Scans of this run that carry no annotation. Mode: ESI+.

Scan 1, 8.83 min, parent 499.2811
	184.8858 = 0.06
	190.9070 = 0.07
	284.8209 = 0.20
	285.8163 = 0.13
	361.8585 = 0.07
	383.8437 = 0.08
	479.3169 = 0.11
	496.8586 = 0.08
	499.2794 = 1.00

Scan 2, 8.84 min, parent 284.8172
	158.9583 = 0.18
	220.8670 = 0.40
	237.8891 = 0.20
	251.9135 = 0.38
	259.9006 = 0.23
	261.8927 = 0.25
	262.8901 = 0.24
	263.8826 = 0.44
	279.9032 = 1.00
	281.9034 = 0.26

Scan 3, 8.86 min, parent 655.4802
	184.8795 = 0.06
	187.1089 = 0.11
	215.1213 = 0.05
	284.8110 = 0.07
	321.2057 = 0.05
	332.8108 = 0.07
	385.0980 = 0.07
	385.7824 = 0.07
	570.7167 = 0.08
	583.4644 = 0.06
	603.4453 = 0.06
	652.6536 = 0.11
	653.5375 = 0.07
	655.4752 = 1.00

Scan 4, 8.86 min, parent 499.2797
	239.1331 = 0.21
	268.2989 = 0.23
	289.1538 = 0.28
	294.9382 = 0.23
	302.8334 = 0.20
	317.0764 = 0.26
	330.0957 = 0.29
	358.9088 = 0.27
	391.1317 = 0.25
	461.4700 = 0.25
	462.0767 = 0.29
	497.3343 = 0.23
	497.3853 = 0.37
	499.2754 = 1.00

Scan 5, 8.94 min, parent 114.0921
	113.0734 = 0.20
	113.1084 = 0.12
	114.0894 = 1.00

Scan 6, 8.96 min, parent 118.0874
	108.5182 = 0.13
	118.0873 = 1.00

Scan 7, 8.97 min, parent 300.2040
	184.8902 = 0.31
	188.0933 = 0.25
	195.1262 = 0.24
	217.8833 = 0.27
	231.9029 = 0.19
	239.1427 = 0.19
	265.1611 = 0.17
	271.1837 = 0.08
	283.1756 = 1.00

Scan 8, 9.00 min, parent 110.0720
	99.5113 = 0.30
	110.0715 = 1.00

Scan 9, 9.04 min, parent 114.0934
	114.0919 = 1.00

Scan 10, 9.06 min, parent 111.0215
	88.0057 = 1.00
	109.0193 = 0.18

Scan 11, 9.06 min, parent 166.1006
	107.9628 = 0.85
	124.0836 = 1.00
	148.0723 = 0.88
	149.0811 = 0.58

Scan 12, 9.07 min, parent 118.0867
	114.9804 = 0.17
	118.0855 = 1.00

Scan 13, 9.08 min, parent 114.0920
	113.0703 = 0.17
	114.0639 = 0.22
	114.0916 = 1.00

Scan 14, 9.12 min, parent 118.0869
	118.0852 = 1.00

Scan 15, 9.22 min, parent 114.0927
	111.5106 = 0.03
	114.0919 = 1.00

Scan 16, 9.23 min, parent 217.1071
	216.0714 = 0.21
	216.8795 = 0.09
	217.1117 = 1.00
	217.4987 = 0.04

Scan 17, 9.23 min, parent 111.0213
	94.0668 = 1.00

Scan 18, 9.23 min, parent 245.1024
	200.9752 = 1.00
	243.1263 = 0.93

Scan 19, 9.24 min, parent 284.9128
	80.9526 = 0.37
	157.0885 = 0.39
	191.1185 = 0.46
	200.0794 = 0.29
	217.8840 = 0.26
	229.8699 = 0.26
	242.0799 = 0.43
	243.8952 = 0.08
	244.1765 = 0.31
	256.8912 = 0.38
	279.9048 = 1.00
	283.1884 = 0.41

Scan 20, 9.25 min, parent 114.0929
	95.0590 = 0.20
	114.0906 = 1.00

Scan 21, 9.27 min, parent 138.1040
	137.0724 = 0.51
	137.1045 = 0.16
	138.0543 = 0.21
	138.1039 = 1.00

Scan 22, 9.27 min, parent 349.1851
	113.0602 = 0.04
	186.8870 = 0.07
	332.8446 = 0.13
	347.0392 = 0.14
	349.1867 = 1.00

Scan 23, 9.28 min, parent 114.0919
	113.0695 = 0.16
	114.0535 = 0.30
	114.0715 = 0.31
	114.0899 = 1.00
	114.1233 = 0.15

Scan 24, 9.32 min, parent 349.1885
	180.0650 = 0.10
	208.9099 = 0.06
	313.8697 = 0.07
	349.1858 = 1.00

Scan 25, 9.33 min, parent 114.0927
	114.0661 = 0.11
	114.0901 = 1.00

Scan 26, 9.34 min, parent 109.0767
	108.0794 = 0.20
	109.0548 = 0.03
	109.0780 = 1.00
	109.1232 = 0.05

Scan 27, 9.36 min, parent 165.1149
	124.0880 = 0.83
	125.0879 = 0.50
	148.0855 = 1.00
	161.9697 = 0.22

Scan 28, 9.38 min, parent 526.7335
	184.8926 = 0.11
	190.9012 = 1.00
	205.0130 = 0.05
	208.9115 = 0.22
	209.9160 = 0.16
	244.0899 = 0.10
	304.8376 = 0.12
	305.1585 = 0.10
	320.8666 = 0.16
	352.8209 = 0.16
	360.8222 = 0.15
	482.7787 = 0.10
	523.3653 = 0.13
	523.5974 = 0.17

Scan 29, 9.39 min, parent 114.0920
	101.2167 = 0.04
	114.0939 = 1.00

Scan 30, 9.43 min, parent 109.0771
	108.5197 = 0.10
	109.0753 = 1.00

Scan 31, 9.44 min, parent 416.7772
	80.9481 = 1.00
	82.9439 = 0.27
	162.9990 = 0.26
	172.9756 = 0.26
	190.9112 = 0.21
	190.9721 = 0.16
	208.9088 = 0.26
	244.8430 = 0.24
	247.8858 = 0.27
	284.8507 = 0.24
	308.9049 = 0.21
	358.1497 = 0.17
	382.9475 = 0.19
	415.2514 = 0.15

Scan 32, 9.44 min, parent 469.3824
	80.9470 = 0.14
	89.9959 = 0.30
	129.0927 = 0.23
	133.9737 = 0.23
	165.0627 = 0.16
	172.0885 = 0.32
	193.0171 = 0.21
	208.9090 = 0.14
	218.9263 = 0.19
	242.0138 = 0.21
	256.8698 = 0.13
	293.9544 = 0.21
	344.8173 = 0.16
	469.3816 = 1.00

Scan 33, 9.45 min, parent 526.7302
	175.1429 = 0.19
	183.9396 = 0.16
	190.9038 = 1.00
	190.9386 = 0.15
	208.9229 = 0.15
	209.9229 = 0.18
	249.1847 = 0.24
	253.8796 = 0.17
	332.2163 = 0.15
	360.2264 = 0.22
	385.7455 = 0.17
	415.2798 = 0.20
	429.2841 = 0.16
	509.6153 = 0.23

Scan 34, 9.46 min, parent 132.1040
	86.0967 = 0.51
	115.9540 = 0.18
	132.1026 = 1.00

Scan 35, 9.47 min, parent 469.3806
	122.9852 = 0.14
	173.0077 = 0.17
	256.9154 = 0.14
	287.1718 = 0.13
	315.1307 = 0.09
	334.9965 = 0.12
	352.7960 = 0.08
	353.0266 = 0.12
	365.9235 = 0.11
	444.0995 = 0.06
	444.8606 = 0.09
	467.3390 = 0.09
	467.3741 = 0.09
	469.3767 = 1.00

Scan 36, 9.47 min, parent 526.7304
	183.9688 = 0.21
	190.8986 = 1.00
	191.9038 = 0.23
	208.9093 = 0.79
	209.1277 = 0.39
	220.9677 = 0.27
	242.9166 = 0.20
	323.0886 = 0.26
	324.8795 = 0.27
	343.7741 = 0.26
	352.7919 = 0.20
	372.8399 = 0.17
	461.9641 = 0.22
	523.4019 = 0.25

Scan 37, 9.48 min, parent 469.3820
	235.0387 = 0.17
	288.1793 = 0.21
	300.9834 = 0.22
	302.1715 = 0.16
	323.0595 = 0.15
	354.8178 = 0.09
	356.0208 = 0.25
	402.7894 = 0.09
	421.8840 = 0.15
	425.9294 = 0.11
	450.7400 = 0.17
	467.3836 = 0.23
	469.3798 = 1.00

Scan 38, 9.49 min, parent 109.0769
	101.0100 = 0.16
	109.0750 = 1.00

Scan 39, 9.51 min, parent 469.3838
	80.9472 = 0.08
	123.1151 = 0.10
	160.0934 = 0.12
	287.1729 = 0.09
	336.9154 = 0.08
	395.0403 = 0.07
	467.3568 = 0.06
	467.3895 = 0.07
	469.3771 = 1.00

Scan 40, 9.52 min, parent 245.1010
	87.9790 = 0.12
	245.1004 = 1.00

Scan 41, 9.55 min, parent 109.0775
	99.5160 = 0.17
	109.0770 = 1.00

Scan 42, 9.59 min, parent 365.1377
	90.9753 = 0.61
	109.0262 = 0.24
	158.9588 = 0.44
	158.9903 = 0.26
	193.0696 = 0.18
	195.1266 = 0.34
	252.8784 = 0.15
	279.7464 = 0.10
	307.1871 = 0.23
	324.8888 = 0.26
	339.9447 = 0.25
	363.1923 = 0.17
	365.1368 = 1.00

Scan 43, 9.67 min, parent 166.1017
	98.9166 = 1.00
	125.0839 = 0.63

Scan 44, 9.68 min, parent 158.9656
	90.9758 = 1.00

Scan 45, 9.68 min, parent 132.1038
	86.0971 = 1.00
	91.9797 = 0.29
	109.0180 = 0.41
	116.9704 = 0.24
	132.1005 = 0.85

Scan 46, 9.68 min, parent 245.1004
	124.1177 = 0.39
	181.9842 = 0.25
	197.9924 = 0.39
	201.1409 = 0.20
	245.1008 = 1.00

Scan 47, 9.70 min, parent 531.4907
	123.0826 = 0.12
	142.9378 = 0.22
	158.9663 = 0.14
	196.0929 = 0.10
	226.9348 = 0.11
	226.9602 = 0.11
	259.0919 = 0.12
	276.8723 = 0.09
	305.3158 = 0.12
	362.9374 = 0.09
	398.8422 = 0.10
	496.4562 = 0.09
	529.9556 = 0.11
	531.4976 = 1.00

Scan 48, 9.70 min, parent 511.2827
	90.9777 = 0.21
	142.9423 = 0.80
	158.9581 = 0.20
	254.2506 = 0.48
	282.2815 = 0.81
	283.2891 = 0.37
	286.9110 = 0.23
	304.9714 = 0.22
	316.1995 = 0.32
	381.8073 = 0.38
	411.2130 = 0.27
	469.3818 = 0.48
	509.4991 = 1.00
	511.2762 = 0.78

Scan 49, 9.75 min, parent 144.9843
	103.9564 = 0.53
	121.9652 = 1.00
	123.9635 = 0.11
	144.9810 = 0.79

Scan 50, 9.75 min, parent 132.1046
	100.0248 = 0.48
	115.9655 = 0.25
	118.0739 = 0.06
	118.1510 = 0.10
	132.1011 = 1.00

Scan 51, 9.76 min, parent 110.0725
	109.0207 = 0.19
	109.0775 = 0.35
	110.0156 = 0.05
	110.0719 = 1.00

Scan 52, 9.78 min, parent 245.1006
	107.9664 = 0.31
	107.9808 = 0.32
	124.0875 = 0.19
	134.9668 = 0.15
	158.9607 = 0.27
	199.9918 = 0.19
	233.0178 = 0.16
	245.1024 = 1.00

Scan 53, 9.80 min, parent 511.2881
	142.9388 = 1.00
	142.9946 = 0.26
	184.8893 = 0.11
	207.0608 = 0.17
	216.9232 = 0.19
	274.8872 = 0.12
	305.2298 = 0.12
	317.8394 = 0.12
	323.8466 = 0.19
	337.1084 = 0.15
	344.2184 = 0.19
	384.9982 = 0.11
	462.8658 = 0.10
	511.2862 = 0.08

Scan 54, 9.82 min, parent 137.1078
	136.0899 = 1.00
	137.0710 = 0.27
	137.1053 = 0.32
	137.1475 = 0.44

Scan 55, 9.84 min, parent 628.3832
	162.9064 = 0.61
	184.8887 = 0.76
	197.0783 = 0.52
	294.9417 = 0.83
	321.0305 = 0.67
	324.9308 = 0.48
	371.1157 = 0.74
	378.8309 = 0.48
	404.1318 = 1.00
	445.7346 = 0.50
	462.8877 = 0.54
	516.2524 = 0.65
	517.2978 = 0.50
	625.3588 = 0.65

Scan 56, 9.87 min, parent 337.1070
	158.9668 = 0.84
	171.1206 = 1.00
	182.0751 = 0.98
	199.1225 = 0.76
	203.0840 = 0.83
	211.1176 = 0.94
	241.0429 = 0.92
	279.1213 = 0.20
	332.6681 = 0.21
	335.1544 = 0.59
	335.2205 = 0.73

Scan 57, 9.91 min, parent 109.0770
	108.0465 = 0.15
	108.0801 = 0.09
	109.0770 = 1.00

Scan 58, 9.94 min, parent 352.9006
	93.0468 = 0.04
	140.9241 = 0.07
	158.9640 = 1.00
	172.0898 = 0.27
	191.9079 = 0.17
	216.9286 = 0.41
	217.9280 = 0.27
	218.9181 = 0.37
	222.9064 = 0.26
	226.9527 = 0.53
	351.1688 = 0.15

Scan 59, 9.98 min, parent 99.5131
	82.0144 = 0.06
	86.9410 = 0.14
	87.0060 = 0.40
	88.0049 = 0.19
	88.0237 = 1.00
	88.9988 = 0.19
	91.0271 = 0.18
	97.0099 = 0.83
	97.0306 = 0.36
	97.0857 = 0.06

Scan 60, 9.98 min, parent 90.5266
	79.0193 = 0.36
	87.0025 = 0.09
	88.0237 = 1.00

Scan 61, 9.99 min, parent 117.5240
	74.9380 = 0.71
	100.0245 = 1.00

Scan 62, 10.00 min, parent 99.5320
	78.0028 = 0.04
	79.0189 = 0.34
	82.0644 = 0.04
	87.0039 = 0.14
	88.0233 = 1.00
	90.0072 = 0.08
	90.9463 = 0.05
	91.0248 = 0.05
	96.0099 = 0.14
	97.0082 = 0.10
	97.0294 = 0.48
	98.0098 = 0.07

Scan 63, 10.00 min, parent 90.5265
	79.0162 = 0.40
	88.0229 = 1.00

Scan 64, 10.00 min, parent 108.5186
	86.0056 = 0.33
	87.0058 = 0.89
	88.0205 = 0.04
	90.9463 = 1.00
	90.9908 = 0.13
	91.0276 = 0.24
	95.0201 = 0.39
	95.0339 = 0.34
	96.0092 = 0.66
	97.0118 = 0.28
	98.0142 = 0.69
	98.9620 = 0.24
	99.0118 = 0.24
	107.0175 = 0.29

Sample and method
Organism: Homo sapiens
MS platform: maXis
Clinical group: healthy
Extract: ethanol-water 1:1
Method: C18 reverse phase, ESI positive, maXis
Material: facial skin swab
Study: Shiseido skin samples
Keywords: skin, beauty products
Repository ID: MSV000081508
